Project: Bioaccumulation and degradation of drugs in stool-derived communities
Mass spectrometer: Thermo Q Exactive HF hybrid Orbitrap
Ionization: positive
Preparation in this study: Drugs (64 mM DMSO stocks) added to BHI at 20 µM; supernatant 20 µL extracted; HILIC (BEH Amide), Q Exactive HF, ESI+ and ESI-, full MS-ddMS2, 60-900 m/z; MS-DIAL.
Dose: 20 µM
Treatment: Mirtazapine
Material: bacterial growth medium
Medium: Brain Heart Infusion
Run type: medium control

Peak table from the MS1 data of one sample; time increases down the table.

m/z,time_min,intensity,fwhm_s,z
146.0965,1.64,3.9e5,7,-
592.2951,1.64,3.7e5,6,-
571.3166,1.64,3.7e5,4,-
321.1472,1.64,3.5e5,6,-
195.1129,1.64,2.2e6,4,1
315.1451,1.64,1.3e6,6,-
338.0798,1.64,1.2e6,7,-
227.1501,1.64,1.1e6,5,-
271.1660,1.64,9.7e5,12,-
119.0354,1.64,9.5e5,9,-
364.2230,1.64,7.9e5,3,-
376.1867,1.64,6.9e5,6,-
374.1743,1.64,6.7e5,6,-
158.0925,1.64,6.1e5,5,-
265.1174,1.64,5.5e5,7,-
60.7828,1.64,5.4e5,6,-
136.5077,1.64,5.4e5,2,-
439.2551,1.64,5.3e5,11,-
103.0545,1.64,5.2e5,5,-
539.1798,1.64,5.0e5,4,-
135.6181,1.64,5.0e5,4,-
345.2134,1.64,4.3e5,6,-
60.7838,1.64,4.2e5,6,-
315.1703,1.64,3.3e5,6,-
293.1473,1.64,3.2e5,4,-
354.1343,1.65,3.1e6,3,1
165.1023,1.65,1.5e6,7,-
282.1601,1.65,1.4e6,4,1
179.1179,1.65,1.1e6,5,-
343.0587,1.65,8.4e5,5,-
384.0852,1.65,6.6e5,5,-
116.1072,1.65,6.0e5,8,-
189.1135,1.65,5.6e5,7,-
253.1548,1.65,5.0e5,6,-
538.3231,1.65,4.3e5,5,-
350.1691,1.65,4.1e5,7,-
96.0447,1.65,4.0e5,19,-
176.1070,1.65,3.6e5,5,-
98.0716,1.65,3.5e5,12,-
148.0870,1.65,3.3e5,9,-
507.2430,1.66,1.3e6,3,1
113.1075,1.66,7.7e5,7,-
340.1691,1.66,7.2e5,3,-
275.1603,1.66,6.6e5,6,-
360.2130,1.66,6.5e5,7,-
287.0695,1.66,4.6e5,4,-
244.1309,1.66,3.5e5,8,-
461.2061,1.66,3.5e5,2,-
482.1336,1.66,3.4e5,3,-
222.1125,1.66,4.3e6,6,1
97.0763,1.66,2.7e6,6,-
428.2140,1.66,1.3e6,3,-
171.1128,1.66,8.1e5,6,-
115.0868,1.66,6.8e5,3,-
285.1438,1.66,6.6e5,5,-
541.1229,1.66,6.0e5,3,-
99.0556,1.66,5.5e5,5,-
457.2656,1.66,5.3e5,7,-
192.1595,1.66,4.4e5,5,-
302.1711,1.66,4.1e5,11,-
244.1180,1.66,3.5e5,5,-
379.1725,1.67,4.1e6,2,1
155.0815,1.67,2.6e6,5,-
169.0608,1.67,2.1e6,4,-
258.1349,1.67,9.5e5,3,-
241.0618,1.67,8.2e5,3,-
281.0332,1.67,5.6e5,4,-
159.0278,1.68,3.7e6,3,1
229.1183,1.68,2.1e6,8,-
175.1191,1.68,5.9e5,18,-
210.0583,1.68,3.5e5,3,-
175.0017,1.69,9.9e5,4,-
295.0663,1.69,8.9e5,4,-
340.0227,1.69,5.8e5,4,-
264.1377,1.69,4.7e5,3,-
207.1127,1.69,4.2e5,5,-
147.1129,1.69,3.8e5,5,-
355.1184,1.69,3.6e5,3,-
138.0429,1.69,3.0e6,3,1
213.1234,1.69,1.4e6,9,-
128.0820,1.69,1.1e6,4,-
345.0019,1.69,1.0e6,4,-
217.1183,1.69,9.7e5,5,-
245.0768,1.69,9.3e5,4,-
216.1019,1.69,6.0e5,4,-
277.9970,1.69,5.9e5,3,-
510.2308,1.69,4.5e5,2,-
415.1977,1.69,4.3e5,5,-
543.0659,1.69,3.6e5,2,-
111.0555,1.70,3.4e6,14,-
120.0558,1.70,3.3e6,3,1
102.1029,1.70,3.1e6,4,-
278.1136,1.70,2.9e6,4,1
113.0348,1.70,2.0e6,4,-
118.1228,1.70,2.0e6,5,-
170.0812,1.70,1.8e6,4,-
236.9705,1.70,1.3e6,3,-
225.1597,1.70,1.1e6,5,-
182.1037,1.70,1.1e6,3,-
170.0924,1.70,1.0e6,3,-
486.1763,1.70,8.6e5,2,-
188.1645,1.70,5.6e5,9,-
95.0495,1.70,5.2e5,6,-
210.1349,1.70,4.7e5,2,-
195.0990,1.70,4.4e5,2,-
125.1075,1.70,4.3e5,6,-
221.1285,1.70,4.2e5,7,-
279.1593,1.70,4.1e5,4,-
192.1019,1.70,3.9e5,5,-
139.9633,1.70,3.4e5,13,-
146.0713,1.71,3.4e6,4,1
144.0808,1.71,2.2e6,4,-
254.1233,1.71,2.0e6,3,-
100.1124,1.71,1.9e6,6,-
284.1394,1.71,1.9e6,6,-
161.1074,1.71,7.2e5,3,-
346.1874,1.71,6.5e5,3,-
259.0790,1.71,6.3e5,2,-
566.0928,1.71,5.9e5,2,-
230.1287,1.71,5.8e5,2,-
297.1457,1.71,5.7e5,2,-
213.1346,1.71,5.6e5,3,-
163.0602,1.71,5.6e5,3,-
272.1606,1.71,5.2e5,8,-
185.1285,1.71,4.7e5,5,-
324.2281,1.71,4.6e5,3,-
134.0713,1.71,4.2e5,4,-
451.1605,1.71,4.0e5,2,-
152.0706,1.71,3.3e5,3,-
141.0005,1.71,8.9e5,33,-
301.1547,1.71,4.7e5,7,-
145.0608,1.71,4.5e5,3,-
177.1021,1.71,3.4e5,3,-
67.0264,1.72,4.0e6,5,-
458.0618,1.72,1.3e6,2,-
302.1136,1.72,6.3e5,4,-
89.5072,1.72,5.1e5,8,-
87.0921,1.72,4.8e5,3,-
67.2771,1.72,4.1e5,3,-
178.0728,1.72,3.7e5,4,-
368.0288,1.72,3.5e6,5,-
128.1071,1.72,3.2e6,4,-
363.0499,1.72,2.3e6,5,-
589.1198,1.72,1.9e6,3,-
313.1617,1.72,1.4e6,4,-
136.0757,1.72,1.3e6,3,-
60.0813,1.72,1.0e6,4,-
211.1441,1.72,1.0e6,13,-
274.2742,1.72,9.1e5,5,-
350.1556,1.72,8.4e5,2,-
319.1616,1.72,7.8e5,2,-
163.0866,1.72,7.4e5,3,-
67.2761,1.72,7.1e5,4,-
222.0850,1.72,6.6e5,3,-
178.0864,1.72,3.6e5,2,-
160.1081,1.73,2.2e6,4,-
467.2000,1.73,1.0e6,3,-
245.1284,1.73,8.6e5,5,-
186.1237,1.73,7.5e5,5,-
144.1132,1.73,7.1e5,3,-
309.2283,1.73,5.8e5,4,-
251.1758,1.73,4.9e5,4,-
186.1488,1.73,3.3e5,6,-
92.0373,1.74,5.4e5,2,-
83.0608,1.74,4.4e6,6,-
268.1174,1.74,2.4e6,5,-
440.1085,1.74,7.2e5,3,-
110.5220,1.74,5.8e5,4,-
590.1217,1.74,4.3e5,3,-
216.0855,1.75,2.1e6,43,-
522.1033,1.75,1.7e6,4,-
635.1618,1.75,6.6e5,2,-
70.0656,1.75,5.0e5,6,-
314.1469,1.75,4.4e5,7,-
435.0822,1.76,1.8e6,3,-
201.0871,1.76,1.4e6,3,-
195.1605,1.76,9.8e5,4,-
230.1441,1.76,3.8e6,3,-
116.1435,1.76,2.5e6,16,-
114.4087,1.76,1.9e6,2,-
113.7256,1.76,1.7e6,2,-
213.0868,1.76,1.3e6,3,-
136.0481,1.76,1.1e6,4,-
296.0327,1.76,1.1e6,5,-
229.0972,1.76,1.1e6,6,-
255.0173,1.76,9.4e5,4,-
382.1661,1.76,9.0e5,4,-
124.0758,1.76,7.1e5,4,-
193.0645,1.76,5.7e5,2,-
214.0949,1.76,5.4e5,4,-
251.1854,1.76,4.3e5,6,-
127.0868,1.77,1.2e6,4,-
269.1860,1.77,7.9e5,5,-
100.0873,1.77,7.5e5,3,-
327.0499,1.77,6.6e5,2,-
104.0709,1.78,1.4e6,3,-
156.1384,1.78,4.8e5,10,-
203.1293,1.78,4.0e5,2,-
98.5124,1.78,2.4e6,16,-
182.0812,1.78,4.3e5,2,-
